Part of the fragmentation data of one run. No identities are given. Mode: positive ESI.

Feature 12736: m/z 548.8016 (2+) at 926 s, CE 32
mz	INTENSITY
86.0965	20
104.1071	100
105.1107	6
125.0001	7
184.0735	88
185.0767	5
282.0061	5
314.0294	4
502.3298	16
503.3346	5
517.1863	4
520.3445	34
521.3544	8
576.2603	16
577.2627	7
578.2552	5

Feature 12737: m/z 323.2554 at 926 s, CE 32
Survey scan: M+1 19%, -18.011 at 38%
mz	INTENSITY
72.9372	7
81.0698	2
84.9373	5
95.0846	2
136.1297	2
188.8565	3
190.8720	9
191.8789	2
206.8696	7
207.8762	3
208.8838	23
209.8882	2
218.8710	7
220.8835	4
222.9009	2
224.8794	4
226.8930	3
236.8791	3
248.8797	2
290.9232	3
291.1121	2
302.7936	3
305.2423	9
308.9361	15
323.2563	100

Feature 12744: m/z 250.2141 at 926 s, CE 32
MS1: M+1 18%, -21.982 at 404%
mz	INTENSITY
78.0506	14
81.0691	18
86.0962	27
98.9837	26
184.0734	100

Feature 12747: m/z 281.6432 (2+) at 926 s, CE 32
mz	INTENSITY
67.0546	9
81.0701	11
86.0961	20
95.0861	10
104.1069	43
109.1011	8
112.9918	7
116.9839	14
122.5167	10
131.5215	24
149.5351	8
150.0338	9
150.5282	54
158.5398	12
159.5337	44
166.5418	8
184.0730	41
240.0984	26
244.6276	14
267.1817	7
272.1462	10
272.6379	23
273.1421	8
281.6446	100
299.0623	16
300.0562	9
323.1866	22
341.1992	8

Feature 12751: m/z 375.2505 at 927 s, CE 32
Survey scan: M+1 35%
mz	INTENSITY
343.1929	2
375.2504	100

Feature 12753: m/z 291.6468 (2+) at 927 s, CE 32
mz	INTENSITY
56.9652	4
67.0542	4
86.0966	14
104.1071	32
111.5143	5
112.9912	15
120.5195	12
125.0004	5
129.5244	13
148.5323	55
149.0332	5
157.5375	31
162.9467	7
180.9578	4
181.0268	4
184.0735	36
192.9586	7
210.9680	4
236.9834	3
240.0992	20
254.6293	16
282.6413	24
283.1427	7
291.6471	100
296.0562	4
343.1949	33
344.1962	6
479.1870	11

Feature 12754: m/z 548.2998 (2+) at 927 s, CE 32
mz	INTENSITY
86.0965	22
104.1071	100
105.1107	10
125.0002	7
184.0735	79
185.0771	10
186.0781	8
240.0990	3
282.0075	4
314.0282	3
335.1653	7
336.1703	3
502.3293	21
503.3361	9
517.1921	5
518.2307	4
520.3450	33
521.3508	8
574.2624	7
575.2591	6
576.2627	18
577.2618	5

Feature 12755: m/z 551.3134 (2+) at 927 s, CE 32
mz	INTENSITY
86.0964	13
104.1071	100
105.1108	3
184.0735	10
240.1001	4
319.1931	3
343.1946	6
479.1880	4
502.3350	6
521.7770	8
522.2745	3
526.3358	5
551.3159	45
998.5100	4

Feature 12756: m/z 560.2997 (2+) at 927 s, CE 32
mz	INTENSITY
86.0965	20
104.1071	100
105.1108	6
125.0002	7
184.0735	79
185.0768	4
335.1673	3
359.1662	4
502.3293	10
503.3309	4
520.3449	21
521.3458	6
526.3303	7
527.3296	4
541.1902	3
544.3431	15
545.3510	5
576.2582	8
598.2584	4
599.2634	4
600.2607	7

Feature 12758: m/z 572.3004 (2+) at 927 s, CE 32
mz	INTENSITY
86.0965	21
104.1071	100
105.1109	7
125.0001	8
184.0736	78
185.0771	6
359.1665	4
520.3414	7
526.3283	9
527.3331	4
541.1896	4
544.3415	20
545.3479	6
568.3416	4
598.2623	4
599.2625	4
600.2623	6

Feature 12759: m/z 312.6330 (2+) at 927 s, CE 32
mz	INTENSITY
60.0809	8
67.0543	6
81.0698	7
86.0965	43
91.0542	23
95.0856	6
104.1070	72
124.9998	13
140.9841	12
149.0237	9
157.0159	7
181.0224	6
184.0735	100
185.0769	7
196.9285	16
214.9404	13
240.0999	22
252.9559	48
256.0035	18
270.9658	6
281.0527	6
281.1202	7
296.9539	6
299.0612	26
299.1324	10
299.2592	6
303.1289	7
312.6352	7

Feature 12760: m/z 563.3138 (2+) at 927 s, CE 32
mz	INTENSITY
86.0965	11
104.1071	100
105.1108	4
184.0735	16
240.1003	4
343.1950	8
479.1852	5
526.3348	7
533.7774	6
563.3133	30
1022.5223	3

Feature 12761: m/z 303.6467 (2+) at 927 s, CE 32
mz	INTENSITY
56.9648	4
67.0541	5
79.0539	5
81.0698	4
86.0963	19
91.0540	5
104.1071	42
112.9911	11
120.5189	9
124.9995	9
129.5249	16
148.5324	38
149.5469	5
157.5378	28
164.5450	5
180.9566	5
181.0254	4
184.0733	52
231.6069	5
240.0996	29
266.6306	7
271.6573	9
294.6383	18
295.1349	6
303.6468	100
367.1953	36
368.1975	7
503.1840	9

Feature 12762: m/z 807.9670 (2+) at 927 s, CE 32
mz	INTENSITY
124.9999	8
184.0736	100
185.0768	6
282.0162	3
502.3310	16
503.3308	4
520.3417	72
521.3456	18
574.2628	4
576.2598	13
577.2560	4
679.3627	8
680.3605	3
1006.5074	4
1095.5914	11
1096.5898	6

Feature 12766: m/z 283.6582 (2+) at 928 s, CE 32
mz	INTENSITY
57.0701	16
67.0542	15
69.0698	14
79.0540	12
81.0701	20
86.0963	14
91.0542	15
93.0698	16
95.0857	27
97.1012	13
104.1071	85
105.0697	12
119.0855	16
121.0655	29
121.1008	16
135.1170	13
140.5438	45
149.5490	100
150.0496	13
156.5570	17
184.0738	18
240.0998	24
246.6408	39
247.1406	12
265.2528	13
280.0794	59
283.6576	90
327.2159	17

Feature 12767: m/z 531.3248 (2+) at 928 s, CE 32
mz	INTENSITY
86.0963	16
104.1071	100
105.1114	8
146.9820	47
184.0736	30
195.0568	5
240.0979	5
334.1579	5
335.1658	7
354.1835	6
407.2544	11
455.1864	7
456.1809	5
470.1587	7
471.1622	7
473.1949	14
474.2041	11
479.1860	13
480.1894	11
486.2774	5
487.2191	7
500.2692	7
502.3310	20
520.3293	5
521.3322	6
542.3002	6
544.3287	6
545.3409	8

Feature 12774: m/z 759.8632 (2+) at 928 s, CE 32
mz	INTENSITY
273.7950	4
276.9439	4
291.8058	5
303.8033	4
307.8020	5
377.8820	4
397.9028	5
405.8747	13
423.8828	5
435.9220	11
437.9209	5
439.9159	28
440.9132	5
453.9274	11
454.9331	4
536.8512	4
538.8751	6
556.8759	4
584.9028	8
596.8956	17
597.8998	8
598.8910	100
599.8923	30
600.8946	6
612.8969	5
757.8659	19
920.8417	11
921.8387	4

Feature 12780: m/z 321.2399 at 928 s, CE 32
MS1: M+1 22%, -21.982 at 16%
mz	INTENSITY
289.1499	1
321.2403	100

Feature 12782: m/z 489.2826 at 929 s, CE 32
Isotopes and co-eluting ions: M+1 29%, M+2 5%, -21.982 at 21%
mz	INTENSITY
86.0964	1
104.1071	1
184.0722	1
240.0983	2
313.2075	1
335.1705	1
471.1595	2
489.2824	100

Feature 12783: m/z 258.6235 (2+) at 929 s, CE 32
mz	INTENSITY
62.0602	10
84.9596	5
104.1072	60
136.9317	33
145.9669	10
154.9421	23
172.9518	11
184.0737	8
185.0295	7
192.9595	19
197.0296	9
200.0136	7
210.9690	28
212.9457	11
215.0402	51
218.8692	12
227.0500	9
243.9341	6
245.0507	54
319.1939	39
320.1980	9
337.2031	9
399.1577	6
455.1888	71
456.1945	15
473.1973	100
474.2061	18
487.2049	8

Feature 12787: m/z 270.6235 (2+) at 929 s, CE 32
mz	INTENSITY
62.0603	11
81.0700	4
86.0961	4
89.0593	4
121.0652	13
136.9308	20
154.9420	11
165.0915	4
192.9570	8
196.9288	9
210.9372	13
210.9710	9
213.9562	11
214.9413	7
218.8891	4
224.9523	7
228.9479	5
240.0083	17
253.1956	7
256.0055	35
257.0329	5
343.1947	46
344.1976	6
423.1573	7
479.1870	100
480.0410	4
480.1851	24
497.2068	15

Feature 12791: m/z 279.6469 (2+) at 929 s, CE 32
mz	INTENSITY
67.0546	12
81.0702	16
86.0962	9
93.0692	5
95.0853	15
104.1069	22
107.0856	4
109.1006	8
112.9909	16
120.5191	13
123.1165	7
125.0005	4
129.5245	18
148.5324	70
149.0230	17
157.5377	42
166.5422	4
184.0735	30
210.9692	5
240.0995	16
241.1022	5
242.6290	8
266.0526	4
270.6419	16
279.6472	100
319.1944	25
337.2096	5
455.1859	4

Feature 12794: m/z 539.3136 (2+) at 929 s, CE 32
mz	INTENSITY
86.0965	20
104.1071	100
105.1108	6
125.0006	6
184.0736	74
240.0986	10
264.0601	4
288.0377	15
313.2752	7
343.1959	5
479.1867	7
496.3422	6
497.1750	4
502.3202	5
509.7844	8
520.3416	5
526.3292	4
539.3134	51
582.2954	16
583.2943	4
974.5064	4

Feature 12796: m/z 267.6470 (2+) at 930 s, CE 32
mz	INTENSITY
56.9651	7
57.0700	7
86.0962	25
104.1071	12
111.5140	14
112.9910	18
120.5192	37
125.0005	17
129.5246	53
138.5297	10
148.5320	74
157.5376	54
158.0391	6
162.9464	7
164.5451	6
166.5427	8
181.0261	11
184.0734	84
240.0996	100
241.1044	5
258.6407	20
267.6463	48
295.1943	70
296.1973	11
313.2051	95
314.2077	15
327.2171	5
331.2150	11

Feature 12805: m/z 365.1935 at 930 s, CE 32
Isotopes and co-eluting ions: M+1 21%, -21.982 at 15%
mz	INTENSITY
202.8732	2
218.8681	4
220.8838	1
309.1304	1
318.9191	2
333.2152	1
336.9308	6
337.9289	1
347.2641	1
365.1935	100

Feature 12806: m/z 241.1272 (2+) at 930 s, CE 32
mz	INTENSITY
58.0653	14
67.0544	23
69.0699	23
81.0699	27
83.0853	15
86.0965	50
87.1000	58
93.0698	16
95.0850	36
98.9754	64
99.0805	57
105.0334	52
109.1015	26
116.9857	15
123.1163	14
125.0004	100
126.0040	25
135.1166	18
158.9951	53
170.9973	21
181.0250	53
182.0299	88
205.1969	18
208.9870	52
212.9741	24
219.0163	14
226.9540	17
226.9979	18

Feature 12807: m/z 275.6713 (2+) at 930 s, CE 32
mz	INTENSITY
57.0697	46
71.0856	31
81.0694	20
85.1008	22
86.0963	28
95.0852	41
104.1069	40
124.9991	14
140.5437	42
149.5484	80
156.0198	14
156.5186	21
184.0728	63
220.8819	21
240.0988	58
240.6509	18
242.0640	62
243.2324	21
255.0080	29
256.0034	100
266.1325	15
266.6281	15
268.6650	22
312.0304	23
315.2401	18
328.1857	16
329.1761	16
330.0431	17

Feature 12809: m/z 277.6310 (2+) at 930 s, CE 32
mz	INTENSITY
55.9345	9
57.0702	19
72.9374	28
81.0694	12
86.0967	10
93.0702	10
95.0858	15
102.9474	9
107.0865	11
119.0856	8
121.1018	17
135.1171	11
149.1345	10
179.1087	14
184.0740	8
190.8722	15
191.8815	13
206.8706	15
208.8833	57
209.8878	10
217.1969	10
218.8694	9
224.8803	14
235.1698	100
236.1736	15
236.8788	10
240.0992	34
241.1023	10

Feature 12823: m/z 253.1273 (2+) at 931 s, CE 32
mz	INTENSITY
57.0703	14
67.0542	12
69.0700	15
81.0698	19
83.0854	10
84.9595	10
91.0535	15
93.0699	11
95.0856	20
98.9731	45
105.0702	12
109.1014	15
116.9857	10
119.0852	10
123.0432	10
133.1017	13
141.0555	41
158.9962	42
163.0078	11
163.0956	17
172.1005	20
175.0058	21
179.1078	18
197.1175	100
219.0185	13
239.0723	10
244.1221	16
343.2005	12

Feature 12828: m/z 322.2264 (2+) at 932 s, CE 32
mz	INTENSITY
57.0701	10
71.0856	8
81.0702	3
85.1012	6
95.0855	7
103.0233	2
109.1010	2
112.0283	22
131.0017	16
149.0123	9
190.8726	4
206.8677	2
208.8830	7
217.1272	40
217.6299	8
218.8691	2
223.0483	13
267.1624	8
285.1741	19
285.2422	3
286.1754	2
290.9246	2
303.1844	4
308.9368	10
322.2290	100
341.1989	3
359.2113	20
360.2135	3

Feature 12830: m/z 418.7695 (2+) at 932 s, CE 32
mz	INTENSITY
68.0495	6
71.0860	5
86.0968	4
97.0260	4
107.0493	52
114.0548	8
132.0657	6
136.0486	3
148.5320	7
149.0598	9
157.5375	8
176.9677	4
184.0736	10
240.0974	22
267.1641	35
267.6477	11
285.1740	100
285.2396	5
295.1969	7
303.1837	24
313.2068	10
341.1995	36
387.2064	81
387.3206	4
400.2963	7
418.7697	20
478.3299	4

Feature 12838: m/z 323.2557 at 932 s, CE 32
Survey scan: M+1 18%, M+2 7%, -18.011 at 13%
mz	INTENSITY
55.9349	1
72.9371	4
81.0701	2
84.9377	3
95.0847	1
102.9488	1
190.8732	6
191.8817	2
202.8737	1
206.8672	4
207.8748	2
208.8839	13
209.8881	2
218.8701	3
219.8725	1
220.8852	2
222.9004	1
224.8790	2
226.8911	1
234.8633	1
236.8788	1
248.8805	2
252.8715	2
290.9254	2
305.2501	1
308.9348	10
309.9451	1
323.2569	100

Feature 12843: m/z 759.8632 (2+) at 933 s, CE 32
mz	INTENSITY
291.8052	6
303.8076	5
307.8010	5
331.7994	4
380.7394	3
397.9066	6
405.8732	12
406.8752	3
423.8853	5
435.9200	11
437.9192	4
439.9161	27
440.9161	6
453.9282	11
512.8578	4
538.8657	6
556.8834	4
584.8973	7
596.8983	7
597.9039	5
598.8907	100
599.8926	35
600.8917	11
612.8972	5
757.8672	19
759.8679	4
920.8376	11
921.8307	6

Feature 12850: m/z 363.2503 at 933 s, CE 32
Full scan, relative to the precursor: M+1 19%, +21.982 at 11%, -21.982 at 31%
mz	INTENSITY
72.9367	36
81.0705	64
95.0847	75
99.9262	35
109.1023	46
111.9452	34
132.1760	33
189.0062	72
211.0271	54
213.0411	44
251.0465	100
334.9405	60
345.2455	39

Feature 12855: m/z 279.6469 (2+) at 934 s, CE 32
mz	INTENSITY
67.0545	23
69.0699	8
81.0700	37
86.0966	9
93.0696	9
95.0854	41
104.1073	23
109.1013	21
112.9909	9
121.1005	9
123.1165	14
129.5243	19
137.1331	9
148.5322	56
149.0233	90
157.5373	39
164.5456	11
184.0731	27
217.0017	10
235.0115	9
240.0981	17
241.1242	13
242.6279	9
261.2215	8
270.6412	19
279.6472	100
319.1949	21
337.2014	9

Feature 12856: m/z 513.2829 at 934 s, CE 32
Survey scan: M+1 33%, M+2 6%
mz	INTENSITY
57.0274	3
57.0346	1
104.1071	1
142.9397	1
144.9341	1
184.0740	1
240.1002	1
345.2095	1
347.2246	1
513.2824	100

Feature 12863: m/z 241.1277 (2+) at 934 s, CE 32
mz	INTENSITY
55.0547	10
56.9652	17
67.0544	25
69.0701	18
81.0701	41
83.0854	11
93.0698	10
95.0855	32
98.9755	100
99.0804	14
105.0339	17
109.1017	15
110.9757	12
116.9859	20
121.1014	10
123.1160	14
143.0019	13
158.9966	64
170.9951	18
177.0068	15
201.0072	12
208.9872	11
211.1162	11
219.0175	15
232.1238	15
263.2371	11
319.1942	27
337.2054	9

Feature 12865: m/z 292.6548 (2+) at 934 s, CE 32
mz	INTENSITY
143.0469	100
148.5318	3
240.0988	5
263.1055	5
292.6546	6
345.2100	6

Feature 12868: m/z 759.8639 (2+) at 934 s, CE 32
mz	INTENSITY
276.9452	3
291.8065	5
303.8040	4
307.8016	5
308.8076	3
331.7972	4
380.7390	4
397.9051	6
405.8737	11
423.8825	4
435.9214	10
437.9182	5
439.9158	24
440.9145	5
453.9301	10
536.8599	4
538.8710	5
584.9004	7
596.8968	15
597.9011	9
598.8913	100
599.8912	31
600.8911	6
612.8958	5
757.8671	18
919.8350	3
920.8382	12
921.8406	5

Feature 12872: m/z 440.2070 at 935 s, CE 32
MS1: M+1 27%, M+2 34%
mz	INTENSITY
140.0134	5
143.9725	6
144.0082	5
157.9876	10
161.9823	14
168.0437	5
169.9859	5
170.9957	6
172.0043	15
175.9626	4
175.9981	5
185.0104	7
186.0183	21
189.0056	11
189.9766	4
190.0116	4
200.0343	6
203.0209	6
203.9922	7
240.0620	4
282.1131	7
292.1709	12
336.1580	6
337.1659	7
338.1738	100
380.1843	14
422.1949	7
440.2063	97

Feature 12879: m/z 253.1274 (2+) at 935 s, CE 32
mz	INTENSITY
56.9651	23
57.0701	20
67.0545	19
81.0698	32
84.9599	14
91.0543	17
93.0698	18
95.0851	23
98.9739	100
105.0701	17
107.0858	16
109.1018	15
110.9750	14
116.9863	28
119.0860	14
121.1018	14
133.1013	16
141.0541	30
158.9973	42
163.0947	14
175.0056	24
179.1060	16
193.1075	18
197.1172	97
221.0106	16
223.1169	24
244.1219	35
343.1943	46

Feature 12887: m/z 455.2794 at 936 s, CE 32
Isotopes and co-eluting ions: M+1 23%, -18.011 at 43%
mz	INTENSITY
57.0698	47
79.0541	29
80.9481	38
81.0695	32
91.0548	38
95.0855	43
105.0699	44
117.0690	28
135.0813	41
145.1007	50
151.0251	35
190.8723	30
197.1361	40
199.1445	34
201.8634	43
202.8711	50
203.8806	97
208.8793	41
217.8605	51
219.8744	37
244.2633	100
393.8477	41
411.8652	81
437.2665	63
441.9085	51

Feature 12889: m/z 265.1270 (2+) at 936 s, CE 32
mz	INTENSITY
72.9370	15
81.0701	13
95.0855	12
98.9760	25
107.0852	10
109.1001	8
121.1009	11
135.1165	9
146.9749	16
158.9973	11
206.8686	21
208.8824	22
216.2028	8
218.4477	10
220.4434	28
220.9443	14
220.9923	10
224.8782	18
227.4515	100
227.9512	47
229.4500	8
234.4593	47
234.9598	23
236.4564	42
236.9557	19
243.4622	11
247.2410	14
289.9170	20

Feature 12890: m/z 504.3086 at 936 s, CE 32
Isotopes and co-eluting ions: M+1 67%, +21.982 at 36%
mz	INTENSITY
55.0546	3
67.0542	8
69.0699	3
79.0540	5
80.9476	4
81.0699	12
91.0541	3
93.0696	6
95.0850	8
105.0695	5
107.0853	3
109.1013	5
121.1013	4
283.1881	9
284.1913	9
363.2899	100

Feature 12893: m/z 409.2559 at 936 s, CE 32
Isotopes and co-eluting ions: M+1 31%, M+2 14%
mz	INTENSITY
77.9695	6
80.9478	12
82.0641	6
129.0545	7
257.0248	6
302.7759	7
337.2376	32
409.2619	100

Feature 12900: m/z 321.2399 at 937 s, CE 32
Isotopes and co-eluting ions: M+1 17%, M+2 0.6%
mz	INTENSITY
90.8917	1
321.2405	100

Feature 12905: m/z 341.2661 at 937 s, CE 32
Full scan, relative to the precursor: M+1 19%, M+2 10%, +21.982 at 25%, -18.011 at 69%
mz	INTENSITY
79.0550	1
81.0694	1
93.0699	1
95.0852	1
147.1169	1
323.2440	1
341.2658	100

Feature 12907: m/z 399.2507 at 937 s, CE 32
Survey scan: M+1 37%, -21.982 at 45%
mz	INTENSITY
296.2942	1
399.2491	100

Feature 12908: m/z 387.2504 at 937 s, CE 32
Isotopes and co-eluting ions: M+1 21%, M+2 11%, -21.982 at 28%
mz	INTENSITY
69.0695	4
73.0473	8
79.0544	4
82.9446	5
90.0369	5
91.0561	7
179.9022	4
189.0050	9
285.0104	6
355.0760	11
355.1954	5
387.2491	100

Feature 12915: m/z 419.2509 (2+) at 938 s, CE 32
mz	INTENSITY
71.0857	7
80.8739	3
81.0699	3
85.1014	4
107.0492	100
109.0287	5
121.0643	5
149.0235	3
149.0603	20
335.1698	4
815.5048	8
816.5165	5

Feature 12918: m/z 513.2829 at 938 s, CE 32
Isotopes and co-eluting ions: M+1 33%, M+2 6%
mz	INTENSITY
57.0271	3
57.0346	2
104.1061	1
184.0715	1
189.1223	1
290.1865	1
513.2760	100

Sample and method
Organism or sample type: Homo sapiens
MS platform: Thermo Q Exactive HF-X Orbitrap
Preparation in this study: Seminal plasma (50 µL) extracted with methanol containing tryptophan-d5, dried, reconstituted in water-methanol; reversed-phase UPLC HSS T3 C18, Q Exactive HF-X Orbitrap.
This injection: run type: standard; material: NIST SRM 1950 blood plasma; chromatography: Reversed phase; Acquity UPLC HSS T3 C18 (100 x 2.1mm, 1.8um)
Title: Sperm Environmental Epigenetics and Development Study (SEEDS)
